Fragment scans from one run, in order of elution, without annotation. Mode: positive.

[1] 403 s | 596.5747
# >50%
596.5717, 561.4842
# 20-50%
579.4895, 59.0644
# 5-20%
520.5104, 339.2902, 339.2769, 338.3072, 338.2776, 325.2374, 299.2498, 298.2447, 297.2413
# <5%
340.2949, 337.2740, 337.2624, 264.2625, 59.0893

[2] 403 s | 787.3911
# >50%
184.0737
# 5-20%
785.1088, 185.0760, 125.0001

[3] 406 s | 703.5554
# >50%
703.5562
# 20-50%
615.5030
# 5-20%
685.5406, 421.2940, 409.3322, 277.2180, 184.0730
# <5%
587.4572, 563.4322, 562.5345, 559.4722, 503.3880, 423.2755, 387.3580, 349.2396, 333.2480, 259.2073, 145.0970

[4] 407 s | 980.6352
# >50%
786.5997
# 5-20%
980.6329, 184.0726

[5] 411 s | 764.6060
# >50%
764.6022, 575.5030
# 20-50%
746.5936
# 5-20%
729.5640, 603.5344, 579.5349, 449.3265, 387.2905
# <5%
713.5766, 711.5545, 623.5373, 613.4886, 597.4902, 473.3268, 435.3490, 404.2965, 378.2766, 361.2734

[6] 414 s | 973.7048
# >50%
973.7005
# 5-20%
885.5975, 813.5862, 739.5146, 725.4966
# <5%
955.7087, 861.6041, 827.6037, 809.5900, 801.5864, 796.5790, 795.5745, 773.5194, 729.5013, 713.4946, 701.5039, 661.4744, 629.4760

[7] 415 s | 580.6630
# >50%
545.4622, 313.2761
# 20-50%
563.4661, 562.5624, 547.4763, 522.5352, 338.2698, 337.2985, 337.2774, 285.2484, 284.2950, 266.2846, 264.2705, 233.1910, 57.0727
# 5-20%
545.4908, 307.2306, 295.2177

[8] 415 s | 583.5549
# >50%
548.4764, 338.2787, 337.2751, 286.2467, 285.2435
# 5-20%
566.4872, 264.2408, 263.2377
# <5%
547.4730, 546.7391, 340.2935, 312.2618, 311.2590, 246.2298, 245.2267, 212.2097, 211.2064, 95.0873

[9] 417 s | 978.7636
# >50%
978.7626
# 5-20%
960.7538, 909.7214, 893.7268, 875.7146, 809.6317, 779.6205, 769.5994, 615.5000, 493.3891
# <5%
891.7049, 793.6380, 785.5969, 631.4938, 627.4650, 611.4686, 599.5055, 533.4208

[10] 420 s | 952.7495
# >50%
952.7450
# 5-20%
934.7339, 883.7023, 867.7070, 753.6048, 589.4830, 467.3730
# <5%
865.6937, 849.6953, 794.6145, 783.6127, 767.6156, 759.5765, 627.4615, 611.4674, 605.4788, 573.4860, 277.2159

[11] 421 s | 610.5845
# >50%
575.4962
# 20-50%
593.5067, 339.2816, 338.2785, 337.2755, 313.2652, 312.2630, 311.2593
# <5%
574.4924, 573.4886, 264.2406

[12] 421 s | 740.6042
# >50%
740.5966
# 5-20%
705.5717, 689.5714, 601.5188, 577.5235, 533.4235, 505.3903, 467.3392, 411.3468, 409.3329
# <5%
722.5878, 617.5144, 561.4531, 545.4585, 477.3611, 407.3177, 363.2898, 277.2153

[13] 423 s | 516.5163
# >50%
516.5159, 264.2701

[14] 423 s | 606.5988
# >50%
339.2914
# 5-20%
589.4823, 588.4695, 571.4887, 571.4697, 350.2695, 328.2513, 313.2740, 294.2384, 294.2133, 293.2137, 233.1882
# <5%
311.2618, 266.2558, 262.2224, 215.1871, 163.1483, 131.0918

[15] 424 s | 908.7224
# >50%
908.7186
# 5-20%
890.7058, 839.6743, 823.6810, 821.6653, 739.5893, 611.4678, 561.4508, 545.4567, 489.3559, 439.3430
# <5%
872.6953, 699.5559, 505.3546, 479.3731, 285.2427, 277.2167, 261.2207

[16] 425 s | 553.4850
# >50%
535.5369, 535.4703, 265.2737, 264.2680
# 20-50%
535.5148, 517.5107, 505.5172, 283.2855, 282.2773
# 5-20%
535.3868, 325.2744, 313.2679, 311.2544, 299.2624, 268.0253, 265.2940, 253.2739, 252.2670

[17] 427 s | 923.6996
# >50%
923.7005, 905.6869
# 20-50%
643.4575
# 5-20%
629.4771, 613.4827, 277.2170
# <5%
799.5777, 641.4455, 602.5233, 293.2107

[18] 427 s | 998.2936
# >50%
998.2900, 429.0899, 371.1026, 355.0715
# 20-50%
963.2529, 503.1082, 445.1215, 341.0191, 281.0522
# 5-20%
519.1393, 266.9997
# <5%
995.1177, 725.1646, 415.0372, 297.0828, 223.0640, 221.0850, 207.0330

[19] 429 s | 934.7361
# >50%
934.7363
# 5-20%
883.7070, 865.6923, 849.6995, 643.4570, 627.4625, 605.4790, 589.4838, 587.4689, 571.4733, 465.3597, 293.2120, 277.2171
# <5%
881.6898, 765.6053, 611.4709, 573.4921, 505.3526

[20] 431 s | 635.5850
# >50%
600.5071, 338.2782, 337.2745
# 20-50%
618.5176
# 5-20%
526.4711, 340.2937, 339.2908, 336.2624, 335.2586, 264.2405, 263.2373
# <5%
617.5153, 599.5046, 544.4824, 262.2252, 261.2215, 246.2297, 245.2266

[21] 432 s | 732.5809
# >50%
732.5798, 599.5054, 435.3125
# 5-20%
715.5516
# <5%
714.5818, 697.5494, 579.5315, 487.3406, 391.2830, 337.2750, 263.2375, 184.0743

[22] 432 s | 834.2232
# >50%
834.2239, 371.1024, 355.0713
# 20-50%
445.1215, 429.0894, 341.0190
# 5-20%
297.0833, 281.0522, 266.9994, 223.0639
# <5%
519.1444, 503.1082, 447.1005, 359.0296, 299.0615, 207.0326, 184.0741, 73.0496

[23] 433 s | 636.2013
# >50%
618.5181, 600.5079
# 20-50%
338.2776, 337.2743
# 5-20%
619.5224, 601.5110, 340.2941, 339.2879
# <5%
336.2601, 335.2592, 264.2386

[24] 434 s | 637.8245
# >50%
620.5252, 602.5146
# 20-50%
339.2816, 338.2776
# 5-20%
600.5077, 340.2854, 337.2722
# <5%
601.5115, 341.2958

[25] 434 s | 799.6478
# >50%
658.5757
# 20-50%
657.5735
# 5-20%
781.5984, 656.5719, 184.0739
# <5%
587.4678, 545.3817, 543.3712, 519.3680, 505.3866

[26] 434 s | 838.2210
# >50%
838.2227
# 5-20%
447.1181, 431.0881, 374.1012, 373.1000, 372.1031, 371.1019, 359.0659, 358.0707, 357.0682, 356.0702, 355.0705
# <5%
446.1240, 375.0973, 343.0172, 283.0472, 282.0554, 281.0528

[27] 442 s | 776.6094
# >50%
776.6149
# 5-20%
759.6107, 741.6019, 601.5134, 575.5033, 479.3732, 479.3344, 478.3263, 184.0735
# <5%
758.6050, 600.5061, 599.5057, 577.5195, 520.4008, 505.3535, 503.3371, 477.3209, 337.2729

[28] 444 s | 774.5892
# >50%
774.5974
# 20-50%
599.5032, 477.3231
# 5-20%
757.5677, 633.5746
# <5%
756.5981, 739.5681, 603.5409, 549.4872, 479.3380, 475.3069, 339.2904, 337.2735, 263.2385, 261.2203, 184.0739, 141.0550

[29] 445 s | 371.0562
# >50%
371.0550, 195.0359, 116.9688
# 20-50%
329.0070
# 5-20%
355.0742, 353.0403, 311.0028, 268.9516, 267.0034, 184.8577, 134.9784
# <5%
295.0063, 252.9580, 192.8961, 159.0134, 118.9840, 114.9550, 90.9545

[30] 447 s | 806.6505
# >50%
788.6457, 771.6127, 417.3382
# 20-50%
789.6132, 665.5886, 601.5183, 577.5224, 575.5079, 551.5107, 509.3790, 507.3672, 390.2773, 184.0724
# 5-20%
603.5405, 515.3724, 489.3649, 477.3925, 339.2918

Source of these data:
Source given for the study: Homo sapiens/Rattus norvegicus
Study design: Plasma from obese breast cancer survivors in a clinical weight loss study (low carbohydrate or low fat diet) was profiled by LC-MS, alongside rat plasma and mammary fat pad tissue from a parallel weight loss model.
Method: QTOF positive mode
Data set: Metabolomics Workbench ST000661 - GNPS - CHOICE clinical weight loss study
